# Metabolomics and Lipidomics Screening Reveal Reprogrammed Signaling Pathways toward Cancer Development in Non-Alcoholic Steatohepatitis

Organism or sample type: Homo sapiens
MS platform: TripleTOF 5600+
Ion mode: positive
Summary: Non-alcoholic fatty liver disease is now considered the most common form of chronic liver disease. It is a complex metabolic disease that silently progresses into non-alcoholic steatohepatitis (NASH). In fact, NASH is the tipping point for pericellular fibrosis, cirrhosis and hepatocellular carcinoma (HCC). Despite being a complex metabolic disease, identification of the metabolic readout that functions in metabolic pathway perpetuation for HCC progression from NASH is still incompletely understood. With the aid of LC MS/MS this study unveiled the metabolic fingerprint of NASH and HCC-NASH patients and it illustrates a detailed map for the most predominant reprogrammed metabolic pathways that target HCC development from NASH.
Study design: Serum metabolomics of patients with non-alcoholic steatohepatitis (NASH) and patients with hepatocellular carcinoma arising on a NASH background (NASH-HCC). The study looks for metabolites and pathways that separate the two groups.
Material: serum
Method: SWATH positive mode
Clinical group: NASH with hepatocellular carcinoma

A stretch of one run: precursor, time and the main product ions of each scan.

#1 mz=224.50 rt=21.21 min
  205.1585=100
  149.0241=87
  220.1831=42
  219.1714=26
  159.0655=21
  206.1636=20
  207.0327=19
  145.1032=18
  177.0573=18
  207.1646=18
  158.0269=17
  119.0856=17
  95.0859=17
  177.1224=15
  129.0711=15
  147.0813=14
  197.1058=13
  67.0543=13
  203.0652=13
  214.0880=13
  121.1001=13
  217.1063=13
  209.1522=13
  130.0769=12
  135.1164=12
  135.0814=12
  91.0547=12
  93.0682=11
  161.1297=11
  57.0701=11
  204.1395=11
  222.1151=11
  73.0652=10
  55.0539=10
  204.0638=10
  105.0709=10

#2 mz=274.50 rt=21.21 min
  149.0225=100
  150.0250=15
  205.0842=7
  256.2960=5
  270.2766=4
  57.0685=4
  121.0270=3
  263.2339=2
  201.0473=2

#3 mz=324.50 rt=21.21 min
  304.2959=100
  241.1772=74
  301.1363=65
  147.0782=65
  319.2768=57
  317.1137=55
  269.1342=53
  111.1170=48
  151.0941=48
  309.2402=47
  307.2563=46
  253.2153=45
  302.2401=45
  223.0597=45
  279.2323=45
  117.0703=44
  133.0923=42
  287.2288=41
  263.2342=41
  277.2089=41
  98.9833=41
  305.2954=39
  321.2738=38
  107.0809=38
  311.2483=38
  213.0808=37
  114.8931=37
  281.1915=35
  235.2059=35
  199.1678=35
  285.2363=34
  95.0832=34
  229.1008=33
  240.2500=33
  135.1160=32
  233.2168=32

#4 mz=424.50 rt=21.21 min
  403.3455=100
  421.3438=88
  239.1505=74
  415.3534=72
  405.3392=59
  419.3136=57
  417.3571=50
  413.3238=35
  385.3150=35
  377.3193=33
  133.0858=32
  415.2885=31
  387.3236=30
  391.3339=29
  185.0810=29
  375.2973=28
  373.3062=27
  404.3547=27
  361.3115=25
  389.3320=24
  422.3463=24
  319.2770=23
  245.2258=23
  359.2951=23
  129.0174=23
  407.3352=22
  281.2535=22
  401.3370=21
  263.2390=20
  357.2828=20
  411.3224=20
  406.3384=19
  383.3008=18
  259.1577=18
  420.3269=16
  401.2949=15

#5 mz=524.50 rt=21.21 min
  503.3238=100
  515.3676=93
  505.3275=81
  501.3910=76
  507.3487=74
  509.3611=72
  475.3755=71
  519.3976=64
  493.3860=58
  517.3801=55
  513.3525=51
  281.0482=45
  327.1994=42
  504.3181=40
  457.3633=37
  491.3710=37
  516.3706=36
  473.3595=34
  508.3574=34
  506.3363=32
  521.3195=31
  502.3932=29
  503.3990=26
  476.3817=26
  510.3886=26
  521.4092=25
  279.2296=24
  514.3536=22
  439.3531=22
  494.3900=21
  477.3841=20
  133.0857=19
  501.2921=19
  465.3639=19
  483.3765=18

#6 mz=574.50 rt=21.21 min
  550.6266=100
  559.3928=78
  570.4548=58
  557.3671=58
  551.6299=43
  561.4037=36
  560.3939=34
  551.3669=29
  563.4265=29
  555.3503=27
  571.4573=27
  537.4115=26
  371.2249=25
  519.4043=24
  564.3899=23
  562.4160=23
  558.3662=22
  565.3438=21
  569.2991=20
  517.3876=20
  535.3924=20
  571.3317=20
  552.3919=18
  553.3311=18
  556.4034=18
  553.4088=18
  567.2856=18
  501.3885=15
  550.3668=15
  533.3773=14
  133.0861=13
  555.4237=13
  569.4282=12
  521.4182=12
  572.3403=12
  563.3206=12

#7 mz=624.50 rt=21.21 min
  614.4839=100
  610.1873=66
  605.4277=66
  619.4213=64
  603.4122=57
  621.4069=57
  611.3541=54
  615.4824=54
  613.3339=52
  609.4590=50
  607.3445=50
  617.3864=46
  355.0695=45
  611.1857=41
  612.1758=41
  601.3926=38
  606.4227=37
  607.4523=36
  415.2518=33
  615.3549=33
  608.3621=30
  616.1777=29
  437.2189=26
  622.4185=24
  602.3989=23
  511.2922=21
  603.5391=21
  604.4105=20
  609.2904=20
  591.4573=20
  589.4440=19
  620.4689=19
  617.4541=19
  612.3667=19

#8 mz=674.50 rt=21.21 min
  184.0738=100
  663.4248=44
  658.5095=29
  661.4072=27
  664.4199=26
  665.4351=25
  651.4462=24
  659.3860=20
  659.4959=13
  650.4478=13
  671.4475=13
  666.4385=12
  651.2742=10
  657.3859=9
  652.4743=9
  658.4465=8
  655.4227=7
  669.3903=7
  653.4549=7
  662.4266=6
  656.4793=6
  429.0898=6
  669.5197=6
  660.4057=6
  459.2813=5
  647.3594=5
  660.5118=5
  309.2770=5

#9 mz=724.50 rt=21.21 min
  701.5573=100
  184.0726=91
  702.5604=62
  703.5676=46
  704.5689=20
  680.4402=13
  185.0759=11
  664.4641=6
  705.5676=6
  681.4402=6
  682.4437=5
  715.5676=5
  540.4777=4
  701.4043=4
  716.4810=4
  721.4592=3
  666.4804=3
  162.9557=3
  713.4979=3
  708.4679=3
  309.2779=3
  707.3906=3
  714.5060=2
  706.4821=2
  707.4835=2
  665.4666=2
  683.5432=2
  719.5729=2
  710.4101=2

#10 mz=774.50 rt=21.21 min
  767.5152=100
  184.0715=81
  768.4911=66
  772.5609=63
  756.5407=51
  769.5038=45
  753.5067=37
  761.5115=36
  771.5181=34
  757.5468=34
  758.5516=33
  758.2198=33
  759.5405=32
  754.5300=32
  761.0107=25
  760.5821=25
  755.5162=23
  760.5067=22
  751.5766=22
  761.5769=22
  752.5051=22
  770.5259=21
  760.2182=19
  309.2700=19
  764.5380=18
  708.4711=18
  723.5370=15
  762.5153=13
  755.5954=13
  763.5093=13
  752.5860=13

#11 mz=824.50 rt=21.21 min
  811.5240=100
  804.5492=88
  818.5173=88
  812.5241=84
  810.5526=70
  805.5587=70
  802.5665=70
  819.5201=69
  800.5662=64
  184.0716=62
  813.5369=59
  815.6965=56
  806.5900=52
  550.4989=46
  820.5669=42
  739.5159=42
  816.5714=42
  818.6006=40
  817.5153=39
  309.2757=39
  801.5766=38
  809.5441=38
  577.5197=37
  807.5652=37
  741.5382=36
  814.5577=34
  805.0278=33
  808.5148=31
  568.5341=31
  815.5675=31
  803.5137=31
  813.6376=30
  805.4201=27
  549.4959=27
  806.5289=26

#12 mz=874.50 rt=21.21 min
  599.5026=100
  603.5434=90
  855.5513=84
  864.5247=83
  859.5363=82
  600.5046=63
  627.5334=58
  604.5312=56
  852.5345=54
  577.5151=50
  856.5373=48
  739.5184=46
  863.5510=46
  866.5222=44
  874.5007=44
  575.5024=39
  857.4163=39
  858.5364=39
  861.5057=35
  860.3920=34
  870.5610=34
  862.5465=33
  853.6120=33
  869.4853=32
  867.5603=32
  871.5782=31
  872.5219=31
  867.0416=31
  856.5983=30
  853.0468=28
  628.5411=28
  835.5092=28
  868.5360=28
  605.5584=28
  862.6074=28
  851.5569=28

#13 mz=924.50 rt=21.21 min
  627.5361=100
  901.5157=63
  909.5354=62
  910.5535=61
  628.5371=58
  904.5808=57
  924.4926=47
  903.5365=46
  914.5814=44
  921.5023=41
  907.5226=39
  915.5519=38
  901.9071=37
  902.5373=36
  908.5678=35
  907.6302=32
  919.5064=30
  907.2693=30
  739.4952=28
  911.5499=28
  459.3421=27
  908.2587=25
  489.3454=25
  909.2762=24
  629.5376=24
  909.5898=23
  900.5574=23
  922.5228=22
  913.4697=22
  917.5280=22
  298.9940=22
  505.3355=21
  525.3281=21
  906.2719=21
  625.5223=20
  906.5844=20

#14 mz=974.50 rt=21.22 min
  964.4926=100
  963.4823=87
  959.6090=78
  960.1490=69
  951.5788=65
  969.6181=61
  739.5189=57
  960.6658=56
  957.5057=56
  960.5052=54
  503.3163=54
  501.3027=53
  968.5810=52
  954.5670=52
  962.6617=52
  952.6292=52
  967.5615=48
  961.4899=48
  955.5160=47
  531.3557=47
  529.3263=47
  966.6289=46
  959.4315=43
  513.3489=41
  950.6920=41
  741.5270=38
  505.3356=38
  491.3660=37
  971.4788=37
  957.6765=37
  545.3159=36
  567.3051=35

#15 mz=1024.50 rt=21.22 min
  551.3174=100
  1011.6796=93
  575.3683=88
  739.5163=84
  1007.5624=76
  1003.4921=74
  1008.5598=69
  505.3318=64
  1006.6574=63
  1009.6323=63
  531.2836=63
  1004.9249=63
  549.3538=63
  1015.6870=58
  1020.5338=56
  567.2916=56
  1009.4398=56
  1011.7521=53
  1018.6072=53
  1006.9604=53
  1004.7760=52
  557.3457=51
  1013.6705=51
  740.5142=50
  503.3197=49
  1019.6555=48
  1012.8665=47
  611.3035=47
  491.3050=46
  515.3680=45
  1001.9974=45
  1005.5806=45
  576.3859=44
  569.2881=44
  559.4050=43
  680.4282=43

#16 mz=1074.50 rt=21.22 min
  1064.6796=100
  1057.6268=74
  739.5064=68
  1069.7162=64
  1051.5493=55
  557.3413=52
  1067.6555=51
  1055.5148=47
  1050.5559=46
  740.5167=46
  571.3050=45
  741.5027=44
  569.3168=44
  1051.7261=42
  1066.6675=40
  623.3160=39
  1071.5530=38
  1065.6921=38
  1062.6396=38
  1061.6752=38
  1059.4567=38
  1058.5894=36
  585.3047=35
  1053.3491=34
  1068.7467=32
  1059.6494=32
  597.3480=32
  591.3798=32
  531.3651=30
  573.3510=30
  1063.5665=30
  1070.7086=30
  1066.7838=30
  1063.7169=30
  1057.8125=30
  1058.6874=30

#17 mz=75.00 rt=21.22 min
  59.0499=100
  53.0016=13
  61.0301=12
  69.0455=12
  60.0487=6
  52.0298=4
  65.0381=4
  55.0543=4
  58.0305=3
  72.0799=3
  70.0643=3
  72.0451=3
  51.0224=3
  53.0389=3
  58.0660=2

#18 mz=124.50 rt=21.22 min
  118.0867=100
  59.0492=75
  58.0652=70
  65.0384=43
  122.0948=33
  73.0637=29
  59.0719=24
  121.0275=22
  91.0547=20
  72.0806=20
  106.0685=17
  77.0393=15
  107.0725=14
  119.0859=14
  61.0347=13
  93.0612=13
  67.0543=12
  105.0647=11
  103.0564=10
  79.0531=10
  60.0467=10
  109.0141=10
  53.0391=10
  114.0912=9
  108.0835=9
  66.0460=9
  121.0666=9
  100.0760=8
  57.0702=8
  78.0360=8
  109.0701=8
  55.0542=8
  70.0641=7
  69.0660=7
  81.0717=7
  80.0524=7

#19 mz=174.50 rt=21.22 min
  158.1548=100
  149.0252=29
  135.0462=19
  159.1568=14
  105.0682=13
  157.0914=12
  135.1031=12
  162.1177=11
  152.1447=11
  115.0556=11
  79.0549=10
  102.0932=10
  156.0820=10
  91.0539=10
  151.0829=10
  158.0957=10
  112.8957=9
  57.0697=9
  73.0663=9
  163.0408=8
  163.1256=8
  117.0708=8
  133.0656=8
  150.0384=8
  107.0844=7
  172.1079=7
  153.1080=7
  137.1019=7
  154.0646=6
  130.0668=6
  169.0818=6
  143.0854=6
  171.1527=6
  147.0781=6
  65.0392=6
  132.0814=6

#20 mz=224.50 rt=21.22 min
  205.1566=100
  149.0226=99
  220.1803=35
  219.1776=24
  159.0681=22
  177.1243=21
  95.0860=20
  217.1083=20
  207.0324=19
  121.0256=19
  93.0681=18
  91.0540=16
  203.1452=16
  163.1485=15
  115.0553=15
  133.1013=14
  79.0529=14
  81.0690=14
  112.8934=14
  209.0976=13
  175.1463=13
  217.1869=13
  187.1464=13
  195.1316=13
  67.0540=13
  73.0638=13
  163.0364=12
  177.0537=12
  157.0969=12
  206.1634=12
  131.0846=12
  161.1318=11
  57.0703=11
  105.0701=11
  119.0836=11
  121.1001=11

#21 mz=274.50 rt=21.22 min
  149.0231=100
  150.0258=11
  205.0850=8
  270.2853=5
  121.0281=4
  256.2980=4
  57.0694=3
  201.0468=2
  95.0843=2
  81.0681=2

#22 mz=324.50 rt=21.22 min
  285.2394=100
  304.3036=100
  151.0978=87
  112.8976=78
  147.0809=77
  301.1410=69
  253.2152=64
  307.2431=58
  319.2875=58
  305.2884=54
  317.1217=54
  311.2601=50
  133.0986=48
  321.2869=48
  111.1173=47
  81.0710=44
  185.1217=44
  89.0606=44
  121.1036=41
  283.2595=40
  313.2753=40
  277.2145=39
  123.1187=38
  107.0844=38
  95.0869=36
  287.2353=35
  303.2360=35
  293.2552=34
  69.0705=34
  301.2018=34
  281.2410=34
  241.1754=34
  317.2283=33
  302.1479=33
  322.2371=32
  199.1721=32

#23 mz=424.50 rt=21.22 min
  403.3438=100
  239.1497=84
  421.3419=81
  415.3524=68
  405.3470=66
  417.3568=52
  419.3223=47
  401.3176=39
  377.3123=39
  385.3064=39
  387.3213=36
  133.0852=36
  415.2780=34
  404.3362=33
  422.3529=31
  413.3152=29
  399.3192=27
  185.0814=26
  375.3135=26
  411.3183=23
  391.3172=23
  418.3462=21
  361.3088=21
  373.3021=21
  389.3235=20
  281.2449=20
  347.2894=19
  409.3140=19
  359.2948=19
  383.3008=19
  413.2246=18
  407.3268=18
  406.3371=18
  319.2659=17
  291.2322=17
  402.3219=17

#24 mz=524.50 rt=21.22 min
  503.3238=100
  515.3680=93
  501.3907=82
  509.3747=77
  505.3271=70
  507.3488=68
  519.3967=56
  475.3764=54
  513.3500=51
  493.3882=47
  504.3232=43
  327.2021=41
  517.3825=38
  510.3697=36
  502.3919=34
  520.3959=33
  516.3705=33
  473.3588=32
  503.3990=31
  491.3690=31
  508.3491=30
  457.3623=30
  506.3318=29
  281.0499=28
  521.4119=27
  476.3788=24
  521.3218=21
  499.3744=20
  514.3546=19
  133.0859=18
  518.3929=18
  439.3552=17
  279.2281=17
  511.3377=17

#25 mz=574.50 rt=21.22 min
  550.6265=100
  559.3934=86
  557.3683=70
  570.4553=69
  551.6272=48
  561.4069=48
  560.3952=36
  571.3305=33
  565.3489=32
  371.2278=32
  571.4557=31
  555.3466=29
  551.3715=28
  558.3696=27
  569.2988=27
  563.4237=26
  517.3865=24
  553.4149=24
  519.4024=24
  562.4205=23
  552.3924=23
  535.3989=22
  563.3295=20
  537.4136=18
  567.2905=15
  555.4334=15
  521.4190=15
  501.3911=15
  533.3895=14
  564.3558=14
  572.4539=14
  550.3583=13
  569.4294=13
  553.3198=12
  133.0872=11
  547.4328=11

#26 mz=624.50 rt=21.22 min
  614.4798=100
  619.4236=84
  610.1824=70
  607.3453=67
  603.4007=59
  621.4099=55
  605.4238=54
  355.0690=53
  611.1810=51
  611.3538=47
  601.4008=46
  615.4824=40
  612.1832=39
  617.3748=38
  609.4677=37
  615.3569=35
  613.3379=33
  620.4532=31
  415.2531=30
  511.2868=28
  607.4437=27
  602.3893=27
  608.3630=26
  616.4380=26
  622.4036=26
  606.4344=25
  437.2181=25
  604.4179=21
  591.4640=21
  617.4417=20
  618.4009=20
  616.1846=20
  573.4495=20
  613.4384=19
  614.3280=18
  307.0786=18

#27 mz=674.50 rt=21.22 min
  184.0741=100
  663.4331=37
  658.5069=30
  665.4230=23
  664.4225=23
  661.4105=23
  651.4344=20
  650.4420=19
  659.3894=16
  657.4120=15
  659.5039=13
  647.3549=13
  669.4100=12
  662.4326=11
  655.3942=11
  653.4420=11
  667.4420=11
  671.4106=9
  651.2715=8
  666.4585=7
  652.4432=7
  663.2231=7
  429.0885=6
  648.3636=6
  660.3918=6
  655.3137=5
  616.1846=5
  341.0172=5
  659.2230=5
  670.4174=5
  658.4187=5
  661.2806=5

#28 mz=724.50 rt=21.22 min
  701.5579=100
  184.0728=91
  702.5557=61
  703.5671=46
  704.5721=20
  185.0760=12
  680.4365=11
  705.5648=8
  681.4411=5
  664.4677=4
  701.3913=4
  715.5704=4
  682.4575=4
  713.4868=4
  708.4887=4
  706.5529=3
  540.4700=3
  719.5599=3
  707.4790=3
  715.4595=3
  712.3751=3
  705.4367=2
  309.2796=2
  716.4725=2
  665.4794=2
  716.5743=2
  714.5129=2

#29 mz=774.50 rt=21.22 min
  184.0722=100
  767.5334=89
  768.5235=82
  772.5657=65
  756.5541=52
  751.5617=48
  758.5565=47
  754.5286=43
  760.5577=43
  769.5225=38
  309.2775=36
  771.5012=35
  753.5220=31
  757.5551=29
  758.2151=29
  752.5610=28
  759.5665=26
  766.5257=23
  762.5469=23
  761.4990=23
  723.5400=22
  761.5914=21
  772.5112=21
  770.5477=20
  741.5606=18
  763.4574=18
  766.6940=18
  739.5155=17
  761.0078=16

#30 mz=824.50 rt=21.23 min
  811.5237=100
  818.5311=99
  806.5599=89
  805.5806=88
  804.5422=85
  812.5332=72
  819.5565=70
  803.5179=66
  184.0713=62
  813.5092=57
  739.5097=49
  807.5478=48
  815.6887=48
  802.5640=46
  814.5725=41
  805.0338=37
  816.5618=35
  810.5577=32
  800.5545=32
  741.5281=30
  549.4858=29
  566.5154=29
  816.6868=27
  815.5172=26
  801.6085=25
  815.5853=25
  814.4913=24
  822.7772=24
  809.5174=23
  801.5062=22
  802.5082=22

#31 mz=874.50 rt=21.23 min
  603.5353=100
  599.4891=94
  859.5535=84
  855.5435=82
  604.5403=59
  861.5312=58
  854.5445=58
  627.5396=54
  628.5311=53
  851.5199=53
  871.5715=52
  857.5356=50
  871.4198=50
  739.5130=49
  856.5624=44
  866.5105=43
  853.5652=43
  860.5732=40
  852.7825=39
  577.5171=39
  858.5420=37
  863.5186=36
  741.5286=34
  740.5167=34
  578.5120=34
  629.5405=34
  867.5327=33
  870.5531=32
  724.5551=30
  871.0554=30
  868.5498=29
  862.5455=26
  869.5086=24
  865.4462=24
  623.5093=23

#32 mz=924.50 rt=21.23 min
  627.5355=100
  909.5491=78
  739.5154=59
  903.5369=54
  908.6105=47
  924.5045=46
  902.5358=44
  901.5817=43
  922.0005=42
  921.5092=42
  913.0125=42
  907.6071=42
  907.2694=41
  629.5541=39
  911.5810=38
  912.5313=37
  918.5826=37
  905.5504=37
  910.5350=35
  901.5218=35
  477.3492=34
  628.5449=34
  919.4609=34
  740.5167=33
  475.3411=32
  906.2340=32
  922.6686=30
  904.5665=30
  913.6024=29
  908.2513=29
  911.4246=25
  913.5391=25
  911.9525=25

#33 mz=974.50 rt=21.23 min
  963.5335=100
  515.3614=99
  965.4744=92
  963.4711=89
  513.3493=85
  519.3019=82
  962.6749=81
  965.6832=80
  525.3472=80
  531.3450=79
  505.3300=76
  477.3326=72
  969.5560=70
  489.3391=67
  487.3342=67
  955.4839=66
  518.3157=65
  549.3237=63
  529.3139=62
  966.6050=61
  964.7041=61
  954.6029=61
  955.6166=60
  971.5818=58
  953.6058=58
  951.5828=58
  507.3503=57
  497.3213=56
  967.6492=55
  969.6659=53
  517.3260=53
  958.5903=53
  508.3551=52
  493.3612=52
  527.3091=51
  739.5116=51

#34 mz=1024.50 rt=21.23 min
  739.5090=100
  1011.6608=91
  531.3326=90
  1018.6230=68
  1009.5646=66
  553.3195=63
  529.3234=61
  543.2960=60
  1021.6088=60
  1021.7020=59
  1019.6137=55
  740.5231=55
  577.3762=54
  559.3981=51
  555.3254=51
  1014.6525=50
  563.3240=50
  545.3005=47
  567.2776=46
  569.2997=46
  525.3079=46
  1022.6509=46
  1016.6626=46
  549.3304=46
  547.2876=45
  1009.6989=43
  535.2767=42
  574.3569=41
  1007.6479=41
  1010.5692=41
  1010.6718=41
  1005.6510=41
  1005.0408=41
  552.3626=40
  575.3654=40

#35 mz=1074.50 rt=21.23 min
  1054.6443=100
  1062.6324=85
  1069.6438=74
  1070.7571=70
  1065.7341=58
  1059.6699=58
  575.3822=54
  1061.7524=52
  529.3222=52
  623.3148=49
  1068.7086=49
  1065.5201=49
  541.3802=45
  531.3450=44
  739.5104=44
  1056.9364=42
  547.3278=42
  1053.6287=38
  592.3006=37
  1071.5862=37
  1058.6780=37
  577.4021=36
  1067.6770=35
  597.3688=34
  1061.6438=33
  1063.0067=33
  625.2557=33
  615.3464=33
  569.3227=31
  1059.7296=31
  629.3419=30
  1069.9186=29
  1066.4292=29
  1062.5220=29
  1063.6455=29
  1063.7928=29

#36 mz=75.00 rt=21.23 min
  59.0486=100
  60.0474=22
  53.0012=21
  61.0290=13
  69.0427=13
  53.0368=8
  65.0384=5
  70.0640=4
  51.0212=4
  58.0641=4
  72.0799=3
  72.0416=3
  58.0283=3
  73.0634=3
  68.0509=2
  54.0079=2

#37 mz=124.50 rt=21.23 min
  118.0882=100
  59.0503=79
  58.0657=74
  65.0388=39
  121.0326=28
  73.0650=24
  93.0605=18
  77.0383=18
  59.0736=17
  91.0535=17
  108.0774=17
  60.0462=16
  67.0531=15
  122.0970=14
  72.0822=13
  79.0556=12
  121.0818=12
  103.0543=11
  119.0436=10
  107.0701=10
  55.0542=9
  61.0303=9
  66.0436=9
  115.0548=9
  119.0903=8
  114.0894=7
  109.0125=6
  106.0684=6
  120.0840=6
  109.0701=6
  89.0574=5
  56.0496=5
  92.0567=5
  84.0845=5
  68.9809=5
  61.0669=5

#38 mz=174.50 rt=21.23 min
  158.1546=100
  149.0231=35
  135.0448=15
  73.0655=14
  161.1284=14
  135.1087=13
  102.0918=13
  105.0691=13
  163.1197=12
  158.0978=11
  117.0577=11
  159.1585=11
  57.0704=10
  151.1139=10
  107.0502=9
  155.1064=9
  121.0283=8
  163.0385=8
  133.0705=8
  121.0896=8
  93.0661=8
  130.0609=8
  128.0637=7
  81.0717=7
  129.0677=7
  112.8960=7
  133.1026=6
  156.0793=6
  162.1121=6
  123.0831=6
  170.0974=6
  155.0661=6
  91.0546=6
  107.0862=6
  143.0744=6
  171.1501=6

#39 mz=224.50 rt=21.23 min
  205.1573=100
  149.0207=88
  220.1802=35
  217.1077=24
  206.1635=22
  207.0278=20
  219.1716=17
  133.0988=15
  145.0983=15
  221.1445=15
  177.1302=15
  135.1160=14
  207.1715=14
  57.0679=14
  150.0236=14
  119.0838=13
  91.0519=13
  159.0649=13
  93.0680=13
  140.9969=13
  129.0686=13
  203.0878=13
  105.0664=12
  109.0998=12
  195.1068=12
  155.0753=12
  163.1447=12
  209.0316=11
  79.0511=11
  191.0010=11
  199.1654=11
  107.0823=11
  177.0537=10
  173.0789=10
  117.0667=10
  221.1834=10

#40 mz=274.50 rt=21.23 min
  149.0236=100
  150.0280=13
  205.0863=7
  256.3008=6
  270.2826=3
  57.0696=3
  121.0264=3
  201.0454=3
  95.0849=2
  253.2157=2
